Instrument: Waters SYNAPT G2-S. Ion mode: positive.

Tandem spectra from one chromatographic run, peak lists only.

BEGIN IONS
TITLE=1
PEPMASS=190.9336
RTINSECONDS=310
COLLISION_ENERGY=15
101.988 999
163.023 946
107.049 929
114.961 824
110.007 719
135.044 701
161.055 543
160.952 526
153.873 350
165.898 333
END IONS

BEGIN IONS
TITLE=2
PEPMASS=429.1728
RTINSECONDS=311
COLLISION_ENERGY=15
253.140 999
249.096 282
299.802 243
321.819 190
329.105 190
261.102 170
175.993 160
256.132 150
260.093 146
355.088 146
END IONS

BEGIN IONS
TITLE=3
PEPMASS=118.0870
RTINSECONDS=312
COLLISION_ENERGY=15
118.088 999
END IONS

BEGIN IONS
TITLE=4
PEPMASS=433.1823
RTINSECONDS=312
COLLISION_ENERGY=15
278.023 999
203.986 902
220.018 734
290.021 322
236.014 293
274.998 291
220.985 288
264.008 263
119.051 217
279.032 217
END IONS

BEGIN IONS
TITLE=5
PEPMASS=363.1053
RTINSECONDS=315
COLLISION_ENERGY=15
199.020 999
363.108 812
179.073 361
154.842 348
240.048 342
334.410 335
262.951 329
108.989 309
226.906 309
187.872 290
END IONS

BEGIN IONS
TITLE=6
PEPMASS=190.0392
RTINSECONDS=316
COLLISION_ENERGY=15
129.003 999
118.042 966
128.060 966
133.100 899
175.012 866
129.071 799
107.051 699
130.071 566
173.017 500
END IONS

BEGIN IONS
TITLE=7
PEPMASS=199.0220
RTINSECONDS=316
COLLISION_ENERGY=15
183.118 999
118.041 860
145.102 666
131.053 638
133.068 611
143.119 583
168.995 583
134.095 500
183.052 500
144.082 497
END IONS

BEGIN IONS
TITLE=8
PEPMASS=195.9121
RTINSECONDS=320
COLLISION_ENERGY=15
138.951 999
151.010 950
115.969 853
153.072 634
136.074 628
112.958 560
183.073 536
113.967 512
125.062 439
158.073 366
END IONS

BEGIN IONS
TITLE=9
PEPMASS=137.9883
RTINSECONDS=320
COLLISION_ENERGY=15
123.044 999
END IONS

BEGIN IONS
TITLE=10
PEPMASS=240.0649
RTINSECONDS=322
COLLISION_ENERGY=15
153.022 999
123.165 645
167.918 531
200.883 276
170.167 262
107.049 255
152.081 234
126.957 227
187.095 220
107.015 212
END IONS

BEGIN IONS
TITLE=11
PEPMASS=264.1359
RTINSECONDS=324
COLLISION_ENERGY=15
115.054 999
151.076 923
170.060 809
151.922 599
133.912 535
142.064 478
247.072 429
203.105 367
171.065 313
218.070 281
END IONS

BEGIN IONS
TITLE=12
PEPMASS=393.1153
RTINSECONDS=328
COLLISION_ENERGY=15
170.061 999
217.084 909
256.931 579
393.111 430
218.084 406
270.231 406
199.020 353
272.011 353
196.993 346
218.032 316
END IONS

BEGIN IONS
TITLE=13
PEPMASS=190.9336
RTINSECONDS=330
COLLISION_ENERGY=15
176.811 999
135.043 979
110.087 842
128.855 783
131.057 764
146.880 685
115.919 588
115.979 509
120.125 509
137.058 490
END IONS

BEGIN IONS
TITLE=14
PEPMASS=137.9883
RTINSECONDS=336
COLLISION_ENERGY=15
104.552 999
END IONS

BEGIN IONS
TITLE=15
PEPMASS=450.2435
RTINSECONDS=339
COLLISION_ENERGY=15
276.159 999
275.125 272
277.179 151
450.245 149
277.081 143
277.161 143
123.045 131
389.452 104
276.123 73
112.075 65
END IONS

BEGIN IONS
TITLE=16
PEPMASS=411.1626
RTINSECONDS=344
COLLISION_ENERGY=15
235.129 999
244.089 878
162.900 850
235.031 635
352.010 554
170.984 540
235.142 540
171.860 526
201.994 526
289.828 526
END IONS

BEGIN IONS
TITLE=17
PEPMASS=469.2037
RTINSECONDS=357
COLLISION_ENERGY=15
293.173 999
345.181 759
166.087 143
294.175 133
295.187 105
346.182 87
297.167 86
286.164 81
285.158 79
225.138 73
END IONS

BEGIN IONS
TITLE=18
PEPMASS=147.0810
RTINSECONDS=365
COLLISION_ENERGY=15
147.083 999
103.055 793
119.085 719
134.055 719
129.063 639
END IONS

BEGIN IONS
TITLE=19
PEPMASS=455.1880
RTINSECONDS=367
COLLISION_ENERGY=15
279.157 999
279.188 152
280.161 102
280.155 100
279.197 94
281.164 57
280.200 55
455.194 48
224.829 47
140.045 41
END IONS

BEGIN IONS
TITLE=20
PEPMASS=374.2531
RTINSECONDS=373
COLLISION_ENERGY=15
149.133 999
184.074 895
166.098 856
193.124 777
304.110 750
133.100 711
290.107 553
167.145 527
188.027 514
297.140 514
END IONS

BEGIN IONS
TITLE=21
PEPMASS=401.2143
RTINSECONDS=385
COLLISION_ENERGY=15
225.183 999
322.142 327
331.208 272
401.216 207
332.211 147
159.085 111
235.039 104
278.105 87
323.069 84
384.179 82
END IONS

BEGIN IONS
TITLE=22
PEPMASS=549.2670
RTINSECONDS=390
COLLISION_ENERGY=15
375.177 999
373.236 372
549.265 349
376.183 150
375.246 88
375.254 84
452.278 82
374.237 53
377.232 47
453.284 36
END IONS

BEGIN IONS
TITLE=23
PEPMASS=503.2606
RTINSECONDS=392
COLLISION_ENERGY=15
503.261 999
485.250 59
486.254 14
329.209 11
331.223 9
END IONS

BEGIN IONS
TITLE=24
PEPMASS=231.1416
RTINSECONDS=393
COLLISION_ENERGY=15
188.015 999
115.056 938
157.064 877
107.086 836
142.077 734
155.089 734
127.056 714
132.081 693
157.070 693
145.101 632
END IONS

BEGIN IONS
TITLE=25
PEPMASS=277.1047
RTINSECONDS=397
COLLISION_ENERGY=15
201.045 999
105.071 761
151.926 590
209.011 590
120.082 538
154.079 538
223.145 525
143.085 499
202.050 499
170.108 485
END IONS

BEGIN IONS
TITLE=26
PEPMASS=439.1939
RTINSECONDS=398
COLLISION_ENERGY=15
263.162 999
439.192 459
264.167 410
398.059 347
225.087 329
343.211 251
257.113 245
398.066 240
265.175 237
247.169 214
END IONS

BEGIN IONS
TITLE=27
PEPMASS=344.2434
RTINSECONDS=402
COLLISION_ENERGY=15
182.074 999
344.243 958
281.090 595
200.081 563
285.089 500
183.073 489
199.126 478
196.110 468
199.081 457
136.076 455
END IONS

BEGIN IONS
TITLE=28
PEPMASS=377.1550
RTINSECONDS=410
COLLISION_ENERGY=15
197.081 999
377.154 265
154.062 187
151.075 155
136.053 122
169.086 112
141.886 93
237.281 78
111.044 74
198.083 72
END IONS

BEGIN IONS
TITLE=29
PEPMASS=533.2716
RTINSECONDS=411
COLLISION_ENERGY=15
359.184 999
359.221 196
360.182 124
341.206 122
533.270 79
341.166 79
357.274 69
358.282 69
316.987 64
360.223 63
END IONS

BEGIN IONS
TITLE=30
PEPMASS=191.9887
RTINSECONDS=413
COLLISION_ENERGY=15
111.001 999
165.066 338
169.018 218
107.085 210
105.044 188
112.995 188
165.094 173
189.073 173
123.119 172
175.011 141
END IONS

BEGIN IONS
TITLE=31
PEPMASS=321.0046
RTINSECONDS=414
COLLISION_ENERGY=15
262.869 999
213.136 903
141.071 859
180.087 768
279.192 749
305.210 730
160.119 711
154.080 672
164.985 653
267.092 653
END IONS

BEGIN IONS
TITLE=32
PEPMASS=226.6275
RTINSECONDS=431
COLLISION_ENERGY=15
171.113 999
211.059 856
141.073 828
169.077 799
144.058 771
119.085 628
167.074 628
214.136 628
175.089 571
194.087 542
END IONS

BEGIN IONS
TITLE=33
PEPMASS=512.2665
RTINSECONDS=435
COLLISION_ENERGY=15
337.233 999
470.286 873
471.290 434
470.294 227
211.149 183
175.149 178
338.275 148
415.175 143
468.242 138
456.917 127
END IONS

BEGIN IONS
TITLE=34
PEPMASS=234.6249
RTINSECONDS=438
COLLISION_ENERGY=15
132.045 999
132.905 836
144.093 755
180.080 755
177.165 714
154.904 551
133.912 517
109.064 486
168.924 469
148.951 449
END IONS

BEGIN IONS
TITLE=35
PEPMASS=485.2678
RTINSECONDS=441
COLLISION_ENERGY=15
162.113 999
162.109 475
260.045 351
386.871 311
245.272 285
441.970 252
306.289 245
475.727 245
342.180 238
109.101 232
END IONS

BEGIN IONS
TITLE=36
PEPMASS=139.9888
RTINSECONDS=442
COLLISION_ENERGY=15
132.794 999
115.056 666
128.062 624
115.475 395
133.588 370
END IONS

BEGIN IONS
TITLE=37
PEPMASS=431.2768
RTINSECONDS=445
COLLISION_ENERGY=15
431.274 999
177.816 150
123.053 144
350.172 133
255.211 126
339.128 116
337.254 109
425.476 109
133.105 106
257.116 103
END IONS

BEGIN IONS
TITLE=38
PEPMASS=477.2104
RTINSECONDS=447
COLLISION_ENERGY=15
477.206 999
330.208 424
239.183 295
411.270 291
459.082 272
400.736 265
217.162 257
300.105 257
377.726 257
303.093 250
END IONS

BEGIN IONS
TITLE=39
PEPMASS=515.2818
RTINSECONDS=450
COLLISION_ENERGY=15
341.216 999
345.388 594
339.229 582
341.208 554
339.288 485
433.141 449
251.971 424
343.224 412
211.098 376
513.720 376
END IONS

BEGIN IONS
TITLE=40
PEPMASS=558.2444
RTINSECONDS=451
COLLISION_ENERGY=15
438.299 999
460.281 551
439.296 284
214.173 142
284.831 142
440.312 128
221.157 114
390.205 114
439.308 102
337.175 97
END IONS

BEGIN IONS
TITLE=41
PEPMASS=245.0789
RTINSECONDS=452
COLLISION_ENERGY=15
225.059 999
177.070 886
116.889 816
203.248 718
208.189 633
166.129 605
165.902 535
167.792 520
206.203 478
223.207 464
END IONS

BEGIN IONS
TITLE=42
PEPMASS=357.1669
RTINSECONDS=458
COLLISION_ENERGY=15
244.996 999
107.086 793
319.167 650
122.073 587
129.069 571
209.088 491
315.233 428
217.087 412
250.065 412
339.160 412
END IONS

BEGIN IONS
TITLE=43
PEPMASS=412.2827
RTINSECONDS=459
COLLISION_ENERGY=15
324.774 999
390.875 999
207.115 749
108.043 674
338.258 674
191.108 624
219.031 599
187.150 549
145.102 500
147.118 500
END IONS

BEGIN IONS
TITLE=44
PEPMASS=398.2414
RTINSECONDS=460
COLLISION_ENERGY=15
398.241 999
END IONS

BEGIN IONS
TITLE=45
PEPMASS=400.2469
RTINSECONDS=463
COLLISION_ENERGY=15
400.251 999
359.208 832
207.010 518
212.186 518
277.874 518
373.094 500
367.269 481
382.324 463
299.832 426
251.828 407
END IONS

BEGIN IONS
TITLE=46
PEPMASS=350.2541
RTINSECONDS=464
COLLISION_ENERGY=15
115.095 999
115.092 843
109.901 818
274.114 599
339.313 578
112.927 545
319.088 534
180.117 501
117.015 468
165.061 447
END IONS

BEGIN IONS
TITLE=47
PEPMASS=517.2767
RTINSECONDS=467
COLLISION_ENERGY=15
517.278 999
301.143 922
402.212 794
303.144 743
391.891 692
300.954 666
304.048 666
309.050 563
391.776 563
344.859 538
END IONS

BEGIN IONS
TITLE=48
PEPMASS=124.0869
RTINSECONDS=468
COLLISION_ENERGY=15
103.882 999
107.068 820
121.008 678
119.104 535
103.949 531
END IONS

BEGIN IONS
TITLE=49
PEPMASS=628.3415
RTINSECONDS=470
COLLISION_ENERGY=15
628.346 999
588.710 539
533.152 489
533.973 476
257.960 438
548.245 426
588.135 426
373.383 413
199.813 401
252.862 388
END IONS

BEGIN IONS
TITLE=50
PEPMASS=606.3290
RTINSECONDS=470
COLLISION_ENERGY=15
606.333 999
264.125 685
219.179 652
512.403 585
242.080 568
412.223 568
391.070 518
556.280 468
452.473 434
463.068 418
END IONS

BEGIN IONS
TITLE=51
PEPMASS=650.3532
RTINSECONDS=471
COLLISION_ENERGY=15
650.354 999
107.968 80
429.693 80
497.176 74
509.143 74
446.253 70
565.473 70
533.836 66
385.952 56
452.726 56
END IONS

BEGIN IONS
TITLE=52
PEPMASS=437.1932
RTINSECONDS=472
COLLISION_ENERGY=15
437.194 999
172.172 100
287.228 92
166.167 91
427.840 81
279.167 80
342.066 77
406.462 77
152.036 71
337.303 68
END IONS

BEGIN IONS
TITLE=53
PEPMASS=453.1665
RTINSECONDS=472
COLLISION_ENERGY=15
453.167 999
281.153 851
281.148 738
355.975 626
434.321 626
148.992 504
391.026 487
202.886 470
237.038 470
193.101 452
END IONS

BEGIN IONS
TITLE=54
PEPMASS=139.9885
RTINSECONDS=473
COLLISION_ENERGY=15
100.742 999
END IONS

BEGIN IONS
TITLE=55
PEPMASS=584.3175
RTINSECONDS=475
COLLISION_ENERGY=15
517.168 999
420.755 764
410.308 705
486.985 646
505.259 617
525.245 588
104.993 558
145.103 470
522.742 470
296.907 441
END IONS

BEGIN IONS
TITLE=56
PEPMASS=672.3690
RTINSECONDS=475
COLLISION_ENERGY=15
288.895 999
528.087 976
515.117 885
554.040 885
625.878 840
491.801 726
387.133 568
242.101 545
296.901 522
443.188 522
END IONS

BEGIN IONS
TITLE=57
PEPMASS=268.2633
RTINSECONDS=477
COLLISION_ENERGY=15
268.266 999
131.845 944
113.848 912
181.960 864
263.100 848
199.902 832
118.017 784
209.850 752
251.167 752
161.131 720
END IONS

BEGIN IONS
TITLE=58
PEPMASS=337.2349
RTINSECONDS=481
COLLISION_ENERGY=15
337.236 999
250.732 84
124.120 64
184.840 56
136.990 48
196.035 45
226.068 45
252.069 45
181.801 42
192.138 42
END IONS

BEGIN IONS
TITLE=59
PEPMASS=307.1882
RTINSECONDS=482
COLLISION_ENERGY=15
227.884 999
307.191 902
193.869 852
209.900 852
228.069 701
159.015 601
133.102 476
251.899 451
247.247 426
250.903 401
END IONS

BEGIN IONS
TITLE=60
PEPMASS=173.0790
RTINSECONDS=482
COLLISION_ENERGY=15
115.056 999
144.080 222
132.079 192
141.073 172
133.930 161
END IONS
